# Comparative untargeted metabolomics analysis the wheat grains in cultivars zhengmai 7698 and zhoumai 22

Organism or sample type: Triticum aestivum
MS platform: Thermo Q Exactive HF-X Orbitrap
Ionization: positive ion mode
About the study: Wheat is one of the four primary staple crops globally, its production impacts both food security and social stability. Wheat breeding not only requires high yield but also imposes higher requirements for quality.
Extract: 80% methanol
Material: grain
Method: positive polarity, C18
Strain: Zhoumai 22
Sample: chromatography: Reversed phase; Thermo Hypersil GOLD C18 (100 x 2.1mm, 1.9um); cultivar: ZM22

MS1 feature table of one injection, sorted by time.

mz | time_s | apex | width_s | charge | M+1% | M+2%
529.2393 | 315 | 1.5e7 | 3 | 1 | 32 | -
543.1686 | 315 | 1.5e7 | 5 | 1 | 25 | -
241.1047 | 315 | 1.2e7 | 15 | - | - | -
695.2654 | 315 | 1.1e7 | 4 | - | - | -
423.2490 | 315 | 7.7e6 | 19 | - | - | -
447.3068 | 315 | 6.0e6 | 19 | - | - | -
118.0692 | 315 | 5.3e6 | 4 | - | - | -
475.2520 | 315 | 5.2e6 | 4 | - | - | -
563.2711 | 315 | 4.7e6 | 5 | - | - | -
453.2706 | 315 | 4.3e6 | 3 | - | - | -
367.1972 | 315 | 4.1e6 | 5 | - | - | -
146.0664 | 315 | 3.9e6 | 5 | - | - | -
425.1783 | 316 | 1.1e7 | 6 | - | - | -
226.0688 | 316 | 8.9e6 | 5 | - | - | -
695.5563 | 316 | 6.4e6 | 4 | 2 | 74 | -
927.0718 | 316 | 6.0e6 | 3 | - | - | -
1162.3681 | 316 | 6.0e6 | 8 | 2 | 175 | -
761.2758 | 316 | 5.2e6 | 3 | - | - | -
1395.2405 | 316 | 5.1e6 | 6 | - | - | -
1162.2014 | 316 | 5.1e6 | 5 | 1 | 115 | -
533.2605 | 316 | 5.0e6 | 5 | - | - | -
1395.0399 | 316 | 4.9e6 | 8 | - | - | -
609.1782 | 316 | 4.9e6 | 5 | - | - | -
204.0871 | 316 | 4.6e6 | 5 | - | - | -
433.1492 | 316 | 4.2e6 | 4 | - | - | -
301.1260 | 316 | 3.9e6 | 3 | - | - | -
454.2336 | 317 | 2.3e7 | 5 | 1 | 28 | -
579.1683 | 317 | 1.5e7 | 5 | 1 | 32 | -
555.2048 | 317 | 6.2e6 | 4 | - | - | -
695.8068 | 317 | 6.2e6 | 3 | - | - | -
481.1315 | 317 | 6.0e6 | 5 | - | - | -
1394.8416 | 317 | 5.9e6 | 5 | - | - | -
158.0822 | 317 | 4.9e6 | 7 | - | - | -
927.4059 | 317 | 4.8e6 | 3 | 3 | 93 | -
168.1244 | 317 | 4.4e6 | 5 | - | - | -
273.0847 | 317 | 4.0e6 | 5 | - | - | -
473.1421 | 317 | 3.9e6 | 4 | - | - | -
342.2387 | 317 | 1.5e7 | 6 | 1 | 16 | -
571.1636 | 317 | 1.1e7 | 6 | 1 | 28 | -
295.1151 | 317 | 1.1e7 | 5 | - | - | -
331.1000 | 317 | 1.1e7 | 5 | - | - | -
484.2435 | 317 | 9.9e6 | 4 | 1 | 32 | -
349.1835 | 317 | 9.8e6 | 5 | - | - | -
361.1105 | 317 | 7.1e6 | 4 | - | - | -
455.1524 | 317 | 6.6e6 | 6 | - | - | -
533.1470 | 317 | 4.6e6 | 3 | - | - | -
516.1982 | 317 | 4.5e6 | 5 | - | - | -
326.1212 | 317 | 4.3e6 | 4 | - | - | -
150.0775 | 317 | 4.1e6 | 4 | - | - | -
169.0500 | 318 | 1.1e7 | 5 | - | - | -
1162.5349 | 318 | 8.8e6 | 8 | 2 | 87 | -
1162.7008 | 318 | 7.4e6 | 9 | - | - | -
483.1478 | 318 | 6.4e6 | 11 | - | - | -
231.1706 | 318 | 6.3e6 | 9 | - | - | -
425.1056 | 318 | 6.1e6 | 5 | - | - | -
402.1395 | 318 | 5.9e6 | 4 | 1 | 37 | -
557.1845 | 318 | 5.1e6 | 5 | - | - | -
365.1209 | 318 | 4.7e6 | 5 | - | - | -
167.0314 | 318 | 4.3e6 | 4 | - | - | -
194.0815 | 318 | 1.2e7 | 5 | - | - | -
206.0426 | 318 | 5.9e6 | 4 | - | - | -
224.0921 | 318 | 4.6e6 | 5 | - | - | -
1151.2860 | 319 | 4.6e6 | 4 | 1 | 65 | -
301.1191 | 320 | 2.7e7 | 5 | 1 | 14 | -
595.1659 | 320 | 2.4e7 | 6 | 1 | 29 | 10
625.1764 | 320 | 2.3e7 | 8 | 1 | 30 | -
617.1478 | 320 | 1.1e7 | 6 | 1 | 28 | -
647.1587 | 320 | 1.1e7 | 6 | 1 | 32 | -
479.1737 | 320 | 1.1e7 | 6 | - | - | -
379.1004 | 320 | 9.1e6 | 5 | - | - | -
527.1745 | 320 | 8.3e6 | 6 | - | - | -
529.1346 | 320 | 7.9e6 | 6 | 1 | 33 | -
293.0998 | 320 | 5.3e6 | 5 | - | - | -
277.1184 | 320 | 5.1e6 | 5 | - | - | -
511.1791 | 320 | 5.0e6 | 8 | - | - | -
445.1133 | 320 | 4.4e6 | 6 | - | - | -
327.1416 | 320 | 4.1e6 | 17 | - | - | -
437.1058 | 320 | 1.6e7 | 5 | 1 | 19 | -
147.0441 | 320 | 1.5e7 | 8 | - | - | -
256.0793 | 320 | 8.9e6 | 3 | - | - | -
393.2098 | 320 | 8.6e6 | 5 | - | - | -
388.1576 | 320 | 6.0e6 | 4 | - | - | -
427.1027 | 320 | 5.4e6 | 5 | - | - | -
467.1167 | 320 | 4.4e6 | 6 | - | - | -
469.2893 | 320 | 4.3e6 | 25 | - | - | -
234.0975 | 320 | 4.2e6 | 4 | - | - | -
553.1900 | 320 | 4.1e6 | 5 | - | - | -
613.1741 | 321 | 1.3e7 | 5 | 1 | 32 | -
376.2232 | 321 | 7.4e6 | 5 | - | - | -
441.1390 | 321 | 6.4e6 | 5 | - | - | -
279.0862 | 321 | 4.8e6 | 9 | - | - | -
463.2414 | 321 | 4.7e6 | 12 | - | - | -
577.1542 | 321 | 4.5e6 | 5 | - | - | -
485.2390 | 321 | 4.4e6 | 5 | - | - | -
498.2601 | 321 | 3.0e7 | 4 | 1 | 30 | -
425.2648 | 321 | 2.8e7 | 12 | 1 | 25 | -
771.2127 | 321 | 2.6e7 | 5 | 1 | 43 | 14
407.2542 | 321 | 1.7e7 | 15 | 1 | 27 | -
249.0736 | 321 | 1.7e7 | 5 | 1 | 15 | -
406.1110 | 321 | 1.6e7 | 5 | 1 | 21 | -
